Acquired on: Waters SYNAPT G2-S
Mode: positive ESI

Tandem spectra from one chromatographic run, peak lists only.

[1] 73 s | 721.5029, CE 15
strong (>30%): 721.5031 340.3203
medium (5-30%): 283.2628 202.1080 102.0912 216.1235 341.3224 495.2628 506.8026 551.3271
weak (<5%): 663.4451 285.1812 284.1845 123.1182 517.3542 128.1076 159.0666 485.2828 145.0492 302.1939 439.1996 255.2307 302.2007 367.2596 184.1699 574.3665 310.1750 552.3262

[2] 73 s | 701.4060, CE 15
strong (>30%): 701.4045
weak (<5%): 495.2620 551.3257 439.2027 607.3927 663.4535 383.1392 663.4373 216.1223 607.3799

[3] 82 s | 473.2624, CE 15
strong (>30%): 376.2592 251.0495 363.1703 307.1103 251.0436 236.1486 216.1247 403.2444 179.0263 283.2617 159.0693 176.0668 249.0619 166.8996 357.0230 271.0325
medium (5-30%): 363.1813 295.2473 399.3188 165.0488 260.2365 258.1139 147.0810 178.1222 107.0843 133.1039 291.1185 119.0839

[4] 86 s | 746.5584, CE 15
strong (>30%): 746.5557 729.5247
medium (5-30%): 133.0862 665.4240 566.3926 666.4315 547.3265 177.1133 227.2024 729.5131 730.5405 201.1151 299.2490 442.8426 183.2088 667.4200 329.1437 378.2374 539.5616 156.0567 713.4229 649.4430 401.2106 380.2186 179.0270 313.2389 693.7865 117.0916

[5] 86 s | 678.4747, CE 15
strong (>30%): 495.2631 439.2018 663.4509 607.3878 551.3257 383.1397
medium (5-30%): 496.2689 552.3306 440.2074 327.0784 551.3351 608.3851 664.4617 608.4009 678.4761 664.4372 384.1439
weak (<5%): 664.4493 291.2336 661.4473 133.0853 247.2057 182.0602 553.3281 439.4430 127.0498

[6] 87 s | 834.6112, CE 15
strong (>30%): 834.6104 355.0688 281.0517 357.0698
medium (5-30%): 266.9984 221.0835 817.5826 356.0754 207.0315 356.0664 282.0515 268.9964 818.6026 267.9999 357.0601 358.0652 133.0859 342.0191 147.0655 283.0536 221.0879 149.0461 222.0834 328.9646 417.0340 341.0141 818.5819 285.0416

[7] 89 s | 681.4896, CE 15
strong (>30%): 341.0159 429.0872 495.2623 355.0675
medium (5-30%): 221.0827 439.2001 207.0308 496.2639 266.9984 681.4907 551.3243 147.0659 400.9836 281.0521 608.3887 664.4568 663.4489 607.3915 430.0895 607.3799 342.0177 552.3339 440.2020 664.4445 324.9872 149.0455 133.0851 177.1128

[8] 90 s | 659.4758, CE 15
strong (>30%): 495.2645 551.3285 383.1357 439.2010 133.0867
medium (5-30%): 327.0788 551.3187 607.3844 177.1104 659.4736 439.1895 651.9760 607.3990 651.4641 383.1498 229.9890 134.0921 452.3918 575.3865 168.1075 540.7446 615.0055 176.0961 523.2772 401.0899 516.8056 432.7794 478.5272

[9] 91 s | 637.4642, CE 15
strong (>30%): 283.2627 311.2940
medium (5-30%): 133.0886 312.2977 255.2300 503.3037 113.0578 629.4438 109.1015 392.2442 284.2604 172.8032 308.3623 310.0787 582.2481 146.0991 298.2005 259.1716 516.2313 504.3070
weak (<5%): 235.0472 365.2337 102.0929 224.0583 133.0811 505.8299 133.0741 219.1233

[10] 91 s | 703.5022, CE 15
strong (>30%): 703.5021 133.0871 177.1126
medium (5-30%): 695.5009 695.9920 695.4780 133.0803 569.3484 117.0904 397.2415 155.0994 596.1255 663.4518 695.0018 283.1718 694.9895 566.9276 235.0858 585.5946 221.1379 200.1264 491.1811 658.8831 439.1973 632.4684 676.5479 257.0229 404.0181

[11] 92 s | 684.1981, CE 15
strong (>30%): 341.0163 429.0860 355.0676 342.0178 207.0315 221.0842
medium (5-30%): 324.9872 430.0857 281.0493 266.9976 343.0150 225.0419 147.0658 356.0709 400.9792 357.0675 149.0449 684.1942 431.0812 148.0632 431.0901 223.0660
weak (<5%): 684.2083 222.0814 222.0896 208.0351 357.0592 265.0176

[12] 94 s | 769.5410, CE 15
strong (>30%): 769.5505 769.5356 761.0298 133.0860 177.1119 762.0339 761.5369
medium (5-30%): 309.2771 221.1373 635.3955 102.0690 117.0922 761.5175 747.0516 125.0814 748.7551 697.0865 472.8613 179.1316 572.9923 159.1200 310.2784 385.3663 134.0937 224.0715 242.1474 494.3051 593.6382

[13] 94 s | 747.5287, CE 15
strong (>30%): 747.5294 133.0863
medium (5-30%): 495.2609 663.4515 713.4158 269.9079 177.1119 739.0217 739.5105 740.0117 221.1359 551.3283 739.0063 439.2034 454.7795 333.3306 333.7707 356.7387 489.2111 734.2880 727.4274 566.0406 110.0957 159.0634 341.3429 714.4264 133.0759 134.0846

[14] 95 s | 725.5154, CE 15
strong (>30%): 725.5188 685.4366 133.0772
medium (5-30%): 190.1186 355.0674 119.0883 123.1153 704.9548 717.5110 202.1100 686.4459 565.8565 686.4348 134.0893 685.4130 279.2356 565.2637 402.2131 573.2379 329.2432 717.5244 226.1809 709.5077 608.2061 341.0261 441.2667 635.4070 443.2032

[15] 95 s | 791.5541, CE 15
strong (>30%): 791.5550
medium (5-30%): 133.0857 102.0683 177.1139 783.0306 783.0500 784.0389 783.5536 783.5370 309.1861
weak (<5%): 133.0755 469.3742 661.4015 279.0985 385.3622 784.4974 657.3931 134.0878 559.8428 758.6730 781.5032 784.5358 127.1461 223.1520 179.1171 780.5059 730.0001 785.0557

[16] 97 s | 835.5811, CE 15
strong (>30%): 835.5817
medium (5-30%): 357.0660 356.0675 355.0693 133.0847 281.0508 827.0654 177.1116 492.4127 221.0843 222.0844 828.0613 827.5710 283.0493 342.0166 268.9933 341.0147 827.5520 692.5477 266.9968 343.0150 267.9988 833.0248 463.9302 828.5650 370.7419 358.0613 612.3054

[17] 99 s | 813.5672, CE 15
strong (>30%): 813.5646 807.5370
medium (5-30%): 369.2687 693.4443 184.0714 805.0753 690.7994 744.1688 327.1943 177.1122 559.7709 147.0680 336.2310 799.7155 611.2956 467.4061 641.9667 771.4706 309.2781 469.2127 566.1890 692.4888 737.4565 261.1288 577.4894 785.5568 228.1320 639.6614

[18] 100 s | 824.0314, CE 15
strong (>30%): 824.0408 191.0638 806.7891 163.0356 629.3118 227.1970 781.6965 178.8685 817.0334
medium (5-30%): 818.4970 459.3646 391.1707 379.6579 817.5020 329.1815 724.3472 164.0363 522.2507 818.4341 551.4988 615.6269 177.1025 276.1376 695.6180 731.9341 179.9762 792.4598 697.7861

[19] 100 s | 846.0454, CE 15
strong (>30%): 829.4598 846.0579 549.4756 184.0724 328.8225 829.4497 428.2424 255.2320 165.0530 800.0504 844.0951
medium (5-30%): 830.8817 641.1285 548.4726 635.6127 797.9609 117.0910 831.4398 133.0876 832.3931 639.1123 441.3769 151.0518 478.4424 698.2180 126.8354 107.0286 612.5057

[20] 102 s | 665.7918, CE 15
strong (>30%): 496.2630 439.1982 608.3881 553.3364 609.3925 384.1479 311.2915 383.1433 422.2249
medium (5-30%): 512.8614 552.3233 474.3493 497.2687 577.4565 654.4062 436.2171 588.2891 505.3603 402.8769 157.1074 283.2607 521.1605 157.0902 553.3170 327.0799 658.9655 612.7068 498.2659

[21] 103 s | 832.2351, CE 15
strong (>30%): 184.0731
medium (5-30%): 355.0684 281.0508 221.0842 356.0710 357.0665 832.2327 543.3395 266.9977 341.0162 207.0317 282.0502 415.0367 124.9994
weak (<5%): 356.0642 326.9645 185.0754 223.0817 400.9840 147.0674 401.9837 222.0895 149.0446

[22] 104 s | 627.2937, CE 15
strong (>30%): 627.2939
medium (5-30%): 120.1386
weak (<5%): 272.9356 133.0773 283.2685 570.3161 176.8752 498.7543 353.1100 391.1783 394.8162 534.8730 124.0607 418.0464 421.2947 497.9696 514.8295 245.2026 294.2358 207.0296 213.1666 123.8405 601.3028 620.2485 368.3500 555.6235 593.8205 316.8145

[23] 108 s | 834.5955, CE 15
strong (>30%): 355.0677 356.0687 281.0506 184.0730 221.0846 357.0636 266.9980 357.0705 283.0443
medium (5-30%): 282.0499 343.0165 222.0848 341.0169 417.0264 147.0652 416.0338 268.9978 415.0366 209.0286 299.0612 282.0583 300.8817 326.9674 185.1234 834.5993 207.0336 208.0366 149.0453

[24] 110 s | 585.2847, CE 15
strong (>30%): 585.2851
weak (<5%): 585.3788

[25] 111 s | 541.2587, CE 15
strong (>30%): 541.2589

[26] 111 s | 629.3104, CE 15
strong (>30%): 629.3102

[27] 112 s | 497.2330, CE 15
strong (>30%): 497.2334
weak (<5%): 184.0724

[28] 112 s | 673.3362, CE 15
strong (>30%): 673.3364
weak (<5%): 673.2972 672.3269

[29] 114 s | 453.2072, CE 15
strong (>30%): 453.2076
weak (<5%): 413.2682 298.2000 341.0179 203.1465 163.0292 336.2261 362.3274 356.9513 105.0566 201.1465 175.0873 435.2214 328.9828 373.8291 329.8566 394.2119 176.8859 287.1502 380.3376 413.3093 123.0999 448.9678 289.0942 248.0825 421.3284 249.0858 378.2292

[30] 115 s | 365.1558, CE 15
strong (>30%): 365.1562
medium (5-30%): 326.9658 247.0891
weak (<5%): 327.9620 340.1697 286.1439 142.0493 198.8885 256.1864 326.1565 326.9736 257.0933 198.1305 125.0001 145.0870 326.9545 229.0726 295.1529 153.0596 274.9828 290.1729 207.0518 114.8949 173.0816 107.0826 226.0751 348.1589
